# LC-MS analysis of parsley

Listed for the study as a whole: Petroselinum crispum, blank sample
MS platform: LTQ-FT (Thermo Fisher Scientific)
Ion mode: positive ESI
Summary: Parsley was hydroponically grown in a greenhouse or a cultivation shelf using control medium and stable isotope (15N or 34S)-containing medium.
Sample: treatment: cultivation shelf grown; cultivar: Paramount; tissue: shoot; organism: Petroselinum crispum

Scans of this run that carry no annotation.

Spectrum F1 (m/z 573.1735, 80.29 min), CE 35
| m/z | rel. int. |
|---|---|
| 203.0427 | 33 |
| 215.0768 | 42 |
| 283.2872 | 68 |
| 284.3239 | 10 |
| 287.1205 | 100 |
| 554.4515 | 5 |
| 555.4101 | 9 |

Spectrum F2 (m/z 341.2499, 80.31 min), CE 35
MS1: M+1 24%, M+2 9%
| m/z | rel. int. |
|---|---|
| 135.0989 | 4 |
| 247.3108 | 6 |
| 323.2781 | 100 |

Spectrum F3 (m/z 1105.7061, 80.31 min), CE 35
| m/z | rel. int. |
|---|---|
| 689.1981 | 64 |
| 793.3613 | 86 |
| 874.4165 | 46 |
| 886.5500 | 36 |
| 893.5291 | 42 |
| 957.7534 | 15 |
| 963.4495 | 20 |
| 974.1096 | 23 |
| 975.3420 | 20 |
| 989.8059 | 20 |
| 1005.6221 | 33 |
| 1008.0493 | 7 |
| 1012.9121 | 20 |
| 1026.8741 | 20 |
| 1059.3110 | 14 |
| 1077.5288 | 73 |
| 1086.1295 | 100 |
| 1087.0217 | 45 |

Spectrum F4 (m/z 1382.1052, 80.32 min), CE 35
| m/z | rel. int. |
|---|---|
| 1014.4025 | 54 |
| 1047.5189 | 24 |
| 1182.7789 | 48 |
| 1209.6248 | 13 |
| 1363.4332 | 92 |
| 1364.2119 | 100 |

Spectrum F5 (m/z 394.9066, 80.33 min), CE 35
| m/z | rel. int. |
|---|---|
| 147.0495 | 17 |
| 155.0306 | 16 |
| 161.0922 | 4 |
| 235.0436 | 5 |
| 252.2148 | 6 |
| 263.0079 | 5 |
| 281.1726 | 5 |
| 284.2937 | 4 |
| 293.1767 | 5 |
| 310.9558 | 5 |
| 321.2003 | 8 |
| 333.2669 | 9 |
| 335.3446 | 4 |
| 336.3139 | 5 |
| 348.2020 | 11 |
| 349.3463 | 13 |
| 352.2607 | 10 |
| 353.1653 | 5 |
| 358.2435 | 8 |
| 365.1416 | 4 |
| 366.1282 | 5 |
| 367.4007 | 8 |
| 376.2481 | 45 |
| 377.2279 | 100 |

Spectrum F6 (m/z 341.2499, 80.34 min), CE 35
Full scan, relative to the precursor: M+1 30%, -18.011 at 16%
| m/z | rel. int. |
|---|---|
| 323.2435 | 100 |

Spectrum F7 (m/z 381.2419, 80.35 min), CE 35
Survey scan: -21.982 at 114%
| m/z | rel. int. |
|---|---|
| 171.0579 | 15 |
| 321.2415 | 6 |
| 363.2213 | 100 |

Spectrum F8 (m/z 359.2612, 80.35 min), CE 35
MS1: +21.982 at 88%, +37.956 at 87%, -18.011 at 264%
| m/z | rel. int. |
|---|---|
| 251.1720 | 8 |
| 312.3693 | 4 |
| 323.2254 | 7 |
| 340.4225 | 64 |
| 341.3425 | 100 |

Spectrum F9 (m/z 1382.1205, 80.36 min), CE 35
| m/z | rel. int. |
|---|---|
| 472.0387 | 89 |
| 937.4181 | 65 |
| 962.4941 | 35 |
| 995.7333 | 39 |
| 1057.7241 | 28 |
| 1333.0157 | 100 |

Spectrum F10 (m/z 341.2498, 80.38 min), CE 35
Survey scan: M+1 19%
| m/z | rel. int. |
|---|---|
| 247.1926 | 5 |
| 323.2354 | 100 |

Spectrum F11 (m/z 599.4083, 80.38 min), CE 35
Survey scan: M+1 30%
| m/z | rel. int. |
|---|---|
| 203.2466 | 10 |
| 221.1065 | 85 |
| 222.0971 | 11 |
| 233.2321 | 9 |
| 251.1840 | 9 |
| 285.2389 | 10 |
| 287.1738 | 8 |
| 299.2340 | 18 |
| 313.2834 | 11 |
| 365.4333 | 13 |
| 373.2639 | 9 |
| 377.3745 | 10 |
| 379.2722 | 8 |
| 387.1942 | 10 |
| 391.3441 | 22 |
| 419.4257 | 8 |
| 427.3542 | 21 |
| 431.4947 | 14 |
| 453.4792 | 12 |
| 489.3525 | 10 |
| 490.5397 | 9 |
| 506.7359 | 8 |
| 507.3941 | 100 |
| 508.3564 | 46 |
| 525.5112 | 9 |
| 563.5836 | 16 |
| 581.4645 | 86 |
| 582.4337 | 45 |

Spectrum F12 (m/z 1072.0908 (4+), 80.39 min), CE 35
| m/z | rel. int. |
|---|---|
| 303.1686 | 16 |
| 396.2986 | 9 |
| 758.9716 | 18 |
| 775.8339 | 36 |
| 781.0948 | 31 |
| 783.6907 | 12 |
| 793.3723 | 17 |
| 843.1023 | 8 |
| 844.6510 | 21 |
| 909.9441 | 49 |
| 940.1597 | 35 |
| 942.6879 | 51 |
| 961.6420 | 50 |
| 973.4274 | 13 |
| 976.6311 | 20 |
| 993.8462 | 52 |
| 1012.1421 | 10 |
| 1026.9001 | 8 |
| 1027.8611 | 32 |
| 1035.8291 | 29 |
| 1040.9779 | 37 |
| 1053.5359 | 100 |
| 1054.9425 | 32 |
| 1225.7007 | 26 |
| 1279.7722 | 11 |
| 1546.8325 | 36 |
| 1651.6044 | 39 |
| 1816.0427 | 26 |

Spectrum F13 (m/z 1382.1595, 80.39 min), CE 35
| m/z | rel. int. |
|---|---|
| 910.1965 | 12 |
| 1095.3784 | 31 |
| 1265.9390 | 53 |
| 1346.1891 | 100 |

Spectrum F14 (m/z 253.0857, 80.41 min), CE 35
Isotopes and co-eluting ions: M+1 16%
| m/z | rel. int. |
|---|---|
| 94.9879 | 7 |
| 99.1215 | 4 |
| 122.9272 | 4 |
| 128.9690 | 11 |
| 135.1230 | 8 |
| 137.0455 | 5 |
| 141.0499 | 4 |
| 145.0867 | 5 |
| 151.0121 | 100 |
| 152.1404 | 8 |
| 153.1680 | 4 |
| 157.1623 | 5 |
| 167.0028 | 4 |
| 169.0168 | 5 |
| 175.1180 | 5 |
| 179.1805 | 5 |
| 193.0697 | 7 |
| 197.1857 | 20 |
| 207.1720 | 6 |
| 209.2085 | 11 |
| 211.1638 | 12 |
| 212.0437 | 12 |
| 217.2615 | 11 |
| 224.1381 | 8 |
| 225.1595 | 23 |
| 235.1237 | 51 |
| 238.1760 | 33 |

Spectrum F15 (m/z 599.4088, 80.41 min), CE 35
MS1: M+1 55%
| m/z | rel. int. |
|---|---|
| 197.1588 | 7 |
| 203.1357 | 8 |
| 209.1638 | 7 |
| 211.1998 | 10 |
| 221.1222 | 79 |
| 222.1147 | 9 |
| 261.0611 | 8 |
| 262.9768 | 6 |
| 281.2384 | 7 |
| 299.3406 | 13 |
| 361.1321 | 8 |
| 365.3430 | 6 |
| 377.0861 | 8 |
| 387.3376 | 10 |
| 391.2580 | 20 |
| 392.3821 | 11 |
| 401.4496 | 7 |
| 415.4045 | 7 |
| 419.4107 | 12 |
| 427.0749 | 8 |
| 429.4915 | 7 |
| 507.4363 | 100 |
| 508.5303 | 31 |
| 543.4603 | 7 |
| 563.4515 | 11 |
| 564.4521 | 7 |
| 581.4927 | 79 |
| 582.4615 | 35 |

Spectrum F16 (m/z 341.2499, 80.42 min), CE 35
| m/z | rel. int. |
|---|---|
| 307.3612 | 4 |
| 324.2414 | 15 |
| 325.2729 | 100 |

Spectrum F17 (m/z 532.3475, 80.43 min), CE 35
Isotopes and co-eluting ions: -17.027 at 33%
| m/z | rel. int. |
|---|---|
| 261.0861 | 20 |
| 289.7347 | 19 |
| 345.1321 | 15 |
| 351.2845 | 16 |
| 353.2371 | 43 |
| 366.0430 | 15 |
| 380.7812 | 16 |
| 392.4548 | 14 |
| 396.0649 | 14 |
| 407.3318 | 27 |
| 409.2533 | 17 |
| 415.1872 | 16 |
| 422.3281 | 16 |
| 424.3298 | 15 |
| 434.3298 | 14 |
| 458.4606 | 22 |
| 470.9630 | 13 |
| 485.1436 | 14 |
| 486.0798 | 20 |
| 488.3181 | 13 |
| 488.9861 | 18 |
| 494.7936 | 15 |
| 497.3663 | 71 |
| 505.1235 | 32 |
| 508.8616 | 24 |
| 509.7617 | 18 |
| 514.4034 | 100 |
| 515.2559 | 90 |

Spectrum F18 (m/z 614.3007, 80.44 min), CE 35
| m/z | rel. int. |
|---|---|
| 217.1629 | 12 |
| 306.0710 | 13 |
| 386.3322 | 14 |
| 409.4768 | 13 |
| 415.7004 | 12 |
| 447.0269 | 14 |
| 455.1300 | 12 |
| 455.7305 | 11 |
| 464.9639 | 12 |
| 468.2877 | 12 |
| 494.1746 | 11 |
| 532.5897 | 12 |
| 537.4310 | 14 |
| 546.6805 | 13 |
| 547.5723 | 13 |
| 554.4988 | 17 |
| 568.0518 | 25 |
| 572.8007 | 12 |
| 578.5330 | 16 |
| 579.3039 | 18 |
| 581.2925 | 14 |
| 582.3347 | 20 |
| 583.4647 | 21 |
| 589.4586 | 13 |
| 592.7305 | 16 |
| 595.3669 | 97 |
| 596.6324 | 100 |
| 604.6230 | 11 |

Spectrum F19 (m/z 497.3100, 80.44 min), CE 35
| m/z | rel. int. |
|---|---|
| 159.0187 | 7 |
| 173.1431 | 10 |
| 185.1949 | 8 |
| 187.0916 | 7 |
| 201.1206 | 6 |
| 209.1614 | 7 |
| 211.1096 | 8 |
| 243.2487 | 14 |
| 259.3135 | 6 |
| 261.2851 | 22 |
| 279.3290 | 6 |
| 303.3092 | 8 |
| 305.3067 | 7 |
| 315.3379 | 9 |
| 317.3707 | 8 |
| 327.3652 | 8 |
| 333.2852 | 10 |
| 335.2821 | 100 |
| 351.3415 | 14 |
| 369.4103 | 26 |
| 377.3422 | 12 |
| 387.3330 | 9 |
| 405.4015 | 9 |
| 425.4477 | 9 |
| 443.4248 | 39 |
| 461.3127 | 27 |
| 478.7751 | 14 |
| 479.3986 | 48 |

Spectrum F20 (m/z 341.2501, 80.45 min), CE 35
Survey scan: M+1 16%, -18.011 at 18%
| m/z | rel. int. |
|---|---|
| 307.1993 | 6 |
| 325.3162 | 100 |

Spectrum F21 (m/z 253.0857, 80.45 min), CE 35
| m/z | rel. int. |
|---|---|
| 129.0948 | 9 |
| 133.0623 | 5 |
| 135.1337 | 8 |
| 141.0913 | 7 |
| 151.0051 | 100 |
| 152.0560 | 8 |
| 161.0623 | 8 |
| 168.9530 | 9 |
| 175.0403 | 11 |
| 177.0065 | 5 |
| 179.1225 | 9 |
| 183.1407 | 7 |
| 193.0223 | 9 |
| 197.1613 | 19 |
| 207.1230 | 12 |
| 209.0817 | 9 |
| 211.0624 | 15 |
| 217.2226 | 12 |
| 224.1133 | 5 |
| 225.1508 | 27 |
| 235.2074 | 46 |
| 238.1199 | 23 |
| 239.0231 | 5 |
| 253.0886 | 36 |

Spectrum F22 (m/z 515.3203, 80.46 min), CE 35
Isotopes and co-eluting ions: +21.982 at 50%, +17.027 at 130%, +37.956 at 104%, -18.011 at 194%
| m/z | rel. int. |
|---|---|
| 237.1714 | 11 |
| 253.2853 | 13 |
| 313.3801 | 10 |
| 317.1353 | 15 |
| 333.2375 | 16 |
| 350.3071 | 8 |
| 359.3972 | 10 |
| 369.2391 | 15 |
| 381.2603 | 8 |
| 395.2943 | 13 |
| 405.2591 | 8 |
| 409.3370 | 11 |
| 425.2844 | 11 |
| 429.3348 | 11 |
| 430.9344 | 10 |
| 441.5234 | 20 |
| 461.1871 | 10 |
| 469.2280 | 19 |
| 473.8862 | 11 |
| 479.2960 | 40 |
| 483.1921 | 11 |
| 484.7457 | 8 |
| 487.3947 | 14 |
| 491.7855 | 11 |
| 496.7858 | 57 |
| 497.4815 | 100 |
| 498.5781 | 8 |
| 506.3718 | 10 |

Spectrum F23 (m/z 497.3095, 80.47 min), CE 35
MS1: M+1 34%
| m/z | rel. int. |
|---|---|
| 159.0455 | 6 |
| 161.0191 | 5 |
| 170.9474 | 5 |
| 173.2082 | 7 |
| 175.1025 | 6 |
| 185.1284 | 5 |
| 187.1860 | 6 |
| 241.2755 | 5 |
| 243.2822 | 12 |
| 261.2095 | 17 |
| 277.0184 | 7 |
| 295.3572 | 5 |
| 303.1712 | 10 |
| 313.2126 | 5 |
| 315.2890 | 7 |
| 317.3260 | 8 |
| 327.2196 | 7 |
| 333.3694 | 9 |
| 335.3182 | 100 |
| 341.3527 | 5 |
| 351.3412 | 20 |
| 369.3482 | 16 |
| 387.3138 | 10 |
| 405.3289 | 9 |
| 425.2560 | 6 |
| 443.3903 | 23 |
| 461.3703 | 27 |
| 479.3063 | 49 |

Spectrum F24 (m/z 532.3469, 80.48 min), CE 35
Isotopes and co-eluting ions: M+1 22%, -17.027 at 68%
| m/z | rel. int. |
|---|---|
| 335.3038 | 7 |
| 353.3386 | 40 |
| 376.1720 | 4 |
| 461.6711 | 6 |
| 471.2383 | 4 |
| 479.0988 | 7 |
| 483.2165 | 4 |
| 484.9014 | 6 |
| 495.9984 | 4 |
| 497.3098 | 100 |
| 504.2639 | 4 |
| 513.6545 | 13 |
| 514.5558 | 48 |
| 515.4594 | 6 |
| 522.8792 | 5 |

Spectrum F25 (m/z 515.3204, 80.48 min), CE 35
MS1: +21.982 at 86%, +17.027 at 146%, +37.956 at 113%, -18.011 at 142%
| m/z | rel. int. |
|---|---|
| 192.8844 | 16 |
| 261.2681 | 14 |
| 277.2103 | 17 |
| 315.3505 | 12 |
| 322.2572 | 11 |
| 327.2988 | 15 |
| 328.9798 | 15 |
| 335.2505 | 11 |
| 351.0491 | 10 |
| 353.1617 | 12 |
| 375.7095 | 21 |
| 385.2688 | 15 |
| 389.3371 | 14 |
| 394.9117 | 10 |
| 395.6779 | 11 |
| 399.4604 | 11 |
| 420.4293 | 11 |
| 423.3869 | 19 |
| 425.3122 | 18 |
| 454.4866 | 11 |
| 455.2446 | 12 |
| 457.2067 | 18 |
| 479.3481 | 24 |
| 480.8834 | 12 |
| 496.6588 | 20 |
| 497.3849 | 100 |
| 498.5582 | 16 |
| 502.6844 | 23 |

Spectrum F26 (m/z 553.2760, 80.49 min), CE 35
| m/z | rel. int. |
|---|---|
| 221.2348 | 9 |
| 274.9496 | 26 |
| 317.1688 | 22 |
| 339.1382 | 11 |
| 353.3419 | 15 |
| 365.1832 | 11 |
| 376.8790 | 14 |
| 381.3351 | 15 |
| 382.4027 | 9 |
| 383.3820 | 11 |
| 388.9485 | 11 |
| 395.3202 | 22 |
| 403.2763 | 10 |
| 409.7283 | 11 |
| 477.3781 | 12 |
| 479.2229 | 12 |
| 491.3715 | 11 |
| 493.0580 | 29 |
| 503.8871 | 10 |
| 507.2985 | 35 |
| 515.5044 | 10 |
| 517.2284 | 16 |
| 522.1664 | 12 |
| 524.3721 | 16 |
| 534.8537 | 80 |
| 535.5409 | 100 |
| 537.6303 | 14 |
| 544.1142 | 11 |

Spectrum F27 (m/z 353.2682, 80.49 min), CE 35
| m/z | rel. int. |
|---|---|
| 159.0537 | 4 |
| 163.0703 | 7 |
| 173.0524 | 6 |
| 243.1869 | 37 |
| 261.2291 | 100 |
| 263.2210 | 5 |
| 279.2010 | 10 |
| 317.2775 | 5 |
| 335.3313 | 65 |

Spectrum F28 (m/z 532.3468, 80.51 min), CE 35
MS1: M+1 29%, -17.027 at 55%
| m/z | rel. int. |
|---|---|
| 341.2719 | 5 |
| 353.3240 | 42 |
| 376.2382 | 4 |
| 447.7977 | 7 |
| 487.3292 | 5 |
| 497.2464 | 100 |
| 504.6966 | 5 |
| 505.6646 | 7 |
| 513.2562 | 6 |
| 514.4639 | 42 |
| 515.2643 | 10 |

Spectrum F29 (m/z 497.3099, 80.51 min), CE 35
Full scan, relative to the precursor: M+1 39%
| m/z | rel. int. |
|---|---|
| 163.0433 | 6 |
| 173.2096 | 6 |
| 183.1559 | 5 |
| 225.2560 | 5 |
| 243.2873 | 10 |
| 259.2187 | 5 |
| 261.2589 | 29 |
| 285.3032 | 5 |
| 299.3176 | 5 |
| 303.3694 | 10 |
| 309.3817 | 6 |
| 315.2219 | 9 |
| 317.3636 | 9 |
| 327.2490 | 8 |
| 333.3936 | 10 |
| 335.2923 | 100 |
| 341.2790 | 5 |
| 345.3414 | 7 |
| 351.3696 | 22 |
| 363.2991 | 6 |
| 369.3846 | 27 |
| 377.4582 | 9 |
| 387.3758 | 12 |
| 405.3962 | 9 |
| 419.3814 | 6 |
| 443.3329 | 33 |
| 461.4865 | 21 |
| 479.4039 | 44 |

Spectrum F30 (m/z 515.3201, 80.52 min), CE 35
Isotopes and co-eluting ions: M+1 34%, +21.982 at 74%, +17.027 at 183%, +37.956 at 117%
| m/z | rel. int. |
|---|---|
| 201.1477 | 10 |
| 202.1319 | 4 |
| 261.1865 | 5 |
| 287.3173 | 7 |
| 327.2101 | 5 |
| 331.3482 | 6 |
| 335.3315 | 7 |
| 350.9864 | 8 |
| 353.3566 | 8 |
| 363.3218 | 5 |
| 364.8029 | 8 |
| 367.2122 | 4 |
| 379.2870 | 6 |
| 381.3599 | 8 |
| 387.4770 | 8 |
| 398.9780 | 6 |
| 433.8760 | 6 |
| 441.3544 | 5 |
| 445.3860 | 6 |
| 453.3207 | 5 |
| 455.4910 | 6 |
| 469.5044 | 5 |
| 471.4362 | 10 |
| 479.4050 | 16 |
| 483.2835 | 4 |
| 497.3287 | 100 |
| 498.3688 | 12 |
| 501.5024 | 5 |
